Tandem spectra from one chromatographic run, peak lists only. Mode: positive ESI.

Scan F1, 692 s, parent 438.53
56.42 94
96.92 64
120.08 66
132.99 77
212.25 107
242.28 57
268.31 79
302.18 99
329.24 57
331.18 55
339.14 66
360.32 58
369.16 57
371.17 157
372.16 53
373.98 75
374.16 85
394.44 83
415.29 66
420.27 68
434.63 69
438.25 57
438.32 71
438.50 999

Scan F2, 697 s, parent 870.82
89.56 76
107.97 76
158.96 253
159.97 104
200.96 91
226.95 999
227.96 91
242.92 74
353.86 76
362.93 229
430.92 253
434.01 78
439.16 76
442.29 76
466.53 121
488.87 126
498.89 115
508.81 82
529.37 78
543.43 100
566.88 126
591.26 76
591.60 87
634.88 153
656.36 76
694.11 80
702.86 175
703.36 99
718.55 74
735.83 78
775.55 76
830.26 91
844.84 76
867.57 132
868.56 104
870.59 102

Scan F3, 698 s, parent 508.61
102.57 33
129.58 40
133.09 45
226.95 104
235.13 38
243.29 38
256.33 38
277.14 36
285.38 38
303.09 37
306.90 34
371.16 31
374.89 36
394.92 32
439.18 47
440.16 27
466.49 49
469.32 53
479.38 42
492.54 48
505.33 47
506.52 47
508.34 33
508.58 999
508.65 36

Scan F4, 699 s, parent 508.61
184.07 31
203.46 26
216.92 26
226.90 28
226.95 45
256.26 26
257.30 26
265.10 32
270.32 29
270.51 26
282.31 25
284.30 35
314.12 25
350.03 36
354.97 32
371.17 24
373.16 29
380.33 36
398.30 25
420.96 25
437.23 27
437.87 26
441.14 26
444.31 25
453.80 34
464.22 25
466.49 32
469.80 28
471.80 27
478.28 25
487.66 28
488.88 38
499.07 26
506.53 26
508.32 26
508.58 999

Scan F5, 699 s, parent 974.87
66.22 67
74.35 74
106.47 64
158.96 116
159.97 61
226.95 999
227.97 84
229.08 59
268.91 68
294.94 128
315.23 64
352.80 57
362.92 290
364.92 68
430.92 203
461.07 77
489.32 77
499.89 60
559.15 63
566.89 184
567.96 67
625.15 59
673.89 60
701.08 57
702.86 318
703.86 57
706.59 61
770.85 150
812.83 59
837.91 64
838.84 153
838.94 92
840.84 92
906.83 103
944.14 61
974.69 84

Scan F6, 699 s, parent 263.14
53.36 56
57.44 53
75.86 63
87.36 53
165.19 73
180.98 63
190.98 55
210.09 60
229.85 51
239.84 51
242.86 69
261.13 285
263.13 999

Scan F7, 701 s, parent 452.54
129.99 68
158.96 55
185.90 57
200.87 64
226.95 54
249.91 43
251.01 109
305.15 45
371.16 94
378.15 44
386.18 43
387.15 59
389.07 77
403.14 44
450.33 45
452.30 115
452.52 999

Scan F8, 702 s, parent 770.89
83.06 57
108.08 52
141.07 44
143.01 65
156.16 46
158.96 194
219.20 50
226.95 999
227.95 98
228.96 94
244.95 58
267.02 48
285.96 46
294.93 42
330.24 55
362.93 335
417.01 54
426.88 43
430.92 241
498.90 312
498.95 62
499.89 67
501.93 58
566.89 277
567.89 70
572.87 42
573.41 42
583.61 51
611.45 42
634.87 250
702.86 89
711.64 55
766.53 43
768.71 47
770.88 47
770.90 52

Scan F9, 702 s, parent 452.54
105.95 84
110.87 69
158.96 91
203.06 74
211.93 61
226.95 69
228.26 58
242.28 56
261.02 143
339.68 61
383.17 59
385.18 107
387.16 72
387.30 76
403.15 63
413.26 53
450.21 86
450.85 64
452.27 79
452.30 104
452.38 58
452.52 999

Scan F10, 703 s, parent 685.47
115.11 8
120.99 8
158.96 8
159.97 8
214.16 9
216.93 9
226.95 24
235.13 7
263.12 8
273.14 7
294.94 9
321.87 7
352.85 8
429.10 10
430.91 25
443.73 8
466.52 8
488.87 7
489.06 8
570.18 7
580.25 7
600.86 8
633.83 10
638.83 7
662.44 7
670.28 7
679.36 7
682.90 11
683.34 7
683.44 13
685.10 7
685.14 8
685.31 8
685.44 999
685.61 10
685.66 12

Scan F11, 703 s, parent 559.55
216.92 42
226.95 90
292.31 68
326.88 62
328.41 66
347.26 65
362.93 57
372.17 69
379.65 62
382.34 53
420.87 69
431.29 45
456.99 59
464.52 69
492.29 59
495.18 57
516.53 45
524.35 62
525.36 89
531.92 59
555.85 66
556.04 59
556.33 62
556.49 56
556.53 57
557.40 60
557.48 102
557.52 59
559.27 63
559.39 158
559.52 999

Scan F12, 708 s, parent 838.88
46.53 42
52.65 40
74.36 44
125.03 62
130.44 49
158.96 296
164.40 38
199.83 47
217.07 49
226.69 47
226.91 38
226.95 999
226.99 54
227.95 70
256.65 38
273.17 42
294.94 109
314.21 49
362.92 139
430.91 237
431.92 52
495.58 38
498.90 61
499.90 44
507.14 43
522.60 38
566.80 41
566.89 305
567.89 53
634.87 174
702.86 196
714.47 49
770.84 47
838.54 68
838.59 54
838.66 40

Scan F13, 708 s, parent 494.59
158.96 236
209.89 67
220.95 58
226.95 423
228.95 51
242.29 65
243.29 57
253.26 70
256.26 74
266.91 54
270.12 61
270.31 120
271.29 59
294.94 77
304.81 65
357.17 52
362.93 123
371.24 57
422.97 59
425.14 52
430.92 109
440.48 59
453.80 41
455.15 59
486.49 62
489.80 62
492.51 55
492.65 75
494.39 67
494.57 999
494.63 55

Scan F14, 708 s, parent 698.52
119.08 72
158.96 270
218.92 86
226.95 999
227.95 84
228.63 72
243.94 74
252.88 68
271.89 72
283.98 80
294.94 65
311.29 103
314.31 63
320.86 75
362.93 204
362.97 74
363.12 77
369.42 67
420.93 63
430.91 510
431.91 72
498.90 178
529.41 74
530.39 77
559.51 63
564.91 96
566.89 376
581.91 74
607.39 68
615.48 65
634.88 149
682.46 68
694.62 67
695.54 74
696.65 72
698.49 298

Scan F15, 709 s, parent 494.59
122.59 35
132.38 34
133.09 40
142.41 34
156.99 33
158.96 105
190.90 37
220.94 31
226.95 516
229.67 40
260.78 35
270.31 35
271.31 39
282.27 35
282.32 43
285.31 37
294.94 50
362.92 53
403.29 37
424.64 41
425.12 36
426.50 35
427.14 46
430.92 64
453.79 64
455.30 34
456.34 32
474.35 36
478.50 33
491.42 37
492.53 56
492.66 36
493.00 78
494.39 38
494.47 33
494.57 999

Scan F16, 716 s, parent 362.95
85.86 69
90.98 49
99.23 52
110.63 39
146.21 49
152.08 57
158.93 40
158.96 614
159.97 59
179.14 48
197.68 43
200.93 43
226.95 999
226.99 41
265.90 53
294.93 51
360.33 79
361.15 54
361.19 38
361.25 47
362.69 88
363.16 33
363.19 40
363.24 39
363.28 70

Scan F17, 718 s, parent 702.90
55.10 68
157.00 65
158.96 585
159.97 64
160.97 68
161.13 60
180.95 52
205.07 67
225.82 65
226.89 56
226.95 999
227.03 65
227.95 79
265.15 55
283.26 65
298.03 63
303.12 56
304.39 63
306.08 56
362.93 401
430.91 959
431.92 186
432.92 88
439.15 71
457.16 73
499.90 59
524.83 76
566.89 94
567.91 68
608.88 58
633.17 56
634.90 76
664.93 59
698.99 110
699.25 55
702.54 56

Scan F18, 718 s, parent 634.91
54.30 58
64.46 60
69.78 54
90.98 70
113.12 70
129.99 52
158.96 685
174.96 69
226.95 999
227.96 57
254.92 70
277.18 60
287.59 92
292.92 63
294.94 90
309.21 64
320.26 60
362.34 61
362.92 457
363.93 55
365.27 61
430.91 541
431.92 146
470.22 83
482.54 55
495.56 76
496.93 54
498.90 73
499.90 67
503.45 66
554.57 58
566.90 69
580.62 80
589.04 67
632.45 55
634.71 115

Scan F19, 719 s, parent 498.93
90.97 31
90.99 41
94.42 43
103.95 39
158.96 314
193.80 37
197.32 35
226.24 40
226.27 64
226.41 40
226.95 999
227.78 39
227.96 110
230.99 39
253.06 36
254.28 39
271.31 34
293.88 35
294.94 156
320.86 79
361.23 35
362.93 304
363.93 32
430.91 61
431.29 40
463.27 47
495.57 61
496.30 41
496.33 46
496.51 28
496.57 103
496.83 46
497.32 44
499.30 39

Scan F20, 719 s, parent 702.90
58.80 77
88.26 69
128.96 95
156.99 79
158.96 362
216.93 93
224.93 71
226.95 999
228.95 124
292.97 77
299.16 76
330.27 65
362.93 470
364.93 69
364.99 71
393.28 84
412.04 77
430.91 928
431.92 196
432.92 162
437.14 72
494.93 69
498.90 519
498.97 83
500.91 67
510.76 69
522.59 124
566.89 243
567.88 91
568.91 83
634.87 65
698.99 65
699.98 74
700.74 65
702.55 81
702.87 95

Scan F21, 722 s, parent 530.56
90.98 29
107.96 32
123.08 31
146.02 29
158.96 46
165.09 29
190.97 33
200.95 28
213.23 26
223.01 26
226.76 26
226.95 359
254.28 28
300.22 34
313.12 27
324.71 33
327.04 26
362.92 56
363.93 26
379.92 26
419.23 26
430.91 71
463.18 30
464.89 27
485.05 29
486.29 26
488.52 29
498.89 41
527.45 27
528.17 34
528.32 30
528.56 75
530.38 36
530.53 999
530.78 31
530.82 31

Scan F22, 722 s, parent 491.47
58.46 91
178.17 62
209.11 73
216.92 101
217.08 54
226.95 118
242.29 73
268.31 71
323.89 59
415.05 62
421.04 59
488.32 60
488.46 63
488.85 67
489.32 82
489.43 45
489.49 65
491.28 42
491.44 999
491.50 196

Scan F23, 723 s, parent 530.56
90.98 50
146.98 45
158.96 155
171.53 48
226.95 373
286.22 43
294.94 37
302.75 41
305.16 55
345.16 45
360.51 33
362.93 36
373.23 34
397.04 36
430.91 131
441.82 39
456.85 43
459.21 36
460.51 33
461.26 39
488.80 39
489.38 39
496.29 39
497.31 42
498.90 38
500.89 39
520.94 36
525.31 47
527.31 44
527.47 37
528.28 42
528.55 133
528.82 38
530.53 999
530.71 33

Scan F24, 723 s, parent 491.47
158.97 75
184.89 109
216.93 93
217.93 64
226.96 111
230.93 51
242.25 58
242.29 65
254.30 64
270.28 59
271.28 56
298.31 56
350.57 54
352.90 61
376.90 51
382.29 52
386.26 56
395.18 56
396.42 58
421.24 62
453.79 58
488.34 56
488.83 74
489.31 146
489.43 356
489.51 58
489.81 72
491.29 51
491.34 101
491.45 999
491.58 82

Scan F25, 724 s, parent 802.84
122.22 62
146.13 67
158.96 115
181.08 70
203.11 74
226.95 999
227.96 125
293.18 62
296.95 67
315.15 67
362.93 239
362.97 109
405.95 75
420.88 67
424.49 102
430.91 224
440.84 94
463.21 79
464.98 77
477.03 85
489.90 62
498.90 242
502.88 74
523.61 74
566.89 107
568.88 62
598.88 65
634.89 125
645.82 94
667.83 62
710.66 68
736.00 63
760.64 74
769.04 68
801.05 77
801.11 89

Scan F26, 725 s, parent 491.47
148.98 134
198.72 212
200.96 157
226.95 150
230.92 186
233.12 131
243.29 144
276.93 153
287.12 124
301.23 170
357.14 258
358.14 248
385.19 131
420.89 147
425.13 144
474.51 186
476.83 131
488.35 189
488.48 124
488.60 166
488.85 183
489.30 124
489.43 816
489.80 176
491.29 140
491.44 999

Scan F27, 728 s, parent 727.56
73.21 79
158.96 68
174.95 92
177.14 65
216.92 85
226.95 134
263.13 62
277.15 63
282.31 76
294.94 125
298.92 63
307.01 73
325.88 63
352.91 70
362.91 93
404.92 62
430.92 60
558.93 62
566.88 62
592.80 70
621.45 65
639.88 66
657.85 77
658.55 60
673.59 70
680.88 66
685.43 999
685.52 100
686.43 502
687.44 237
687.55 65
688.45 65
703.13 76
717.01 65
727.51 341
727.58 95

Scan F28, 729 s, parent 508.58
103.10 11
121.98 11
130.12 10
145.02 11
200.95 10
209.13 13
211.21 14
226.95 23
256.26 44
257.27 23
257.30 10
258.27 14
279.20 12
282.31 10
284.29 59
285.29 16
318.97 11
326.34 12
334.80 11
354.37 12
363.19 11
371.16 17
377.87 14
406.27 12
422.87 10
439.15 14
440.15 10
447.92 10
461.15 13
465.01 10
491.51 11
493.64 11
506.62 10
508.34 19
508.39 15
508.54 999

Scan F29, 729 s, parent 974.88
158.96 55
167.10 54
213.81 51
216.92 64
226.95 999
227.95 92
229.10 55
256.73 60
257.07 66
292.97 59
298.98 57
332.61 76
362.92 420
430.91 133
431.92 77
431.96 70
466.53 759
467.53 243
468.55 57
469.29 55
498.89 81
522.60 52
566.89 137
634.87 77
641.15 56
702.86 140
709.14 56
770.85 145
770.91 54
771.86 52
838.83 95
840.84 86
872.84 62
884.78 52
912.58 54
944.90 72

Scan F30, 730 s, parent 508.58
58.41 11
65.94 7
87.94 10
102.09 10
147.96 7
223.83 7
226.25 8
226.95 12
242.29 8
244.92 7
256.26 67
257.27 12
271.32 8
282.32 7
284.29 33
301.07 7
326.34 8
369.41 9
371.16 21
372.16 14
377.81 8
439.15 8
440.16 8
441.17 8
447.90 8
468.33 8
469.34 8
470.16 8
471.81 7
476.79 9
505.31 8
506.34 10
506.53 10
507.00 8
508.54 999

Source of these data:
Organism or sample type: Cyanobacteria
MS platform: maXis
Preparation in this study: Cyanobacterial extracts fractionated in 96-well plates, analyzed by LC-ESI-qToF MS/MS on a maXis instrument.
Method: LC-ESI-qToF MS/MS, maXis
Title: Cyanobacteria
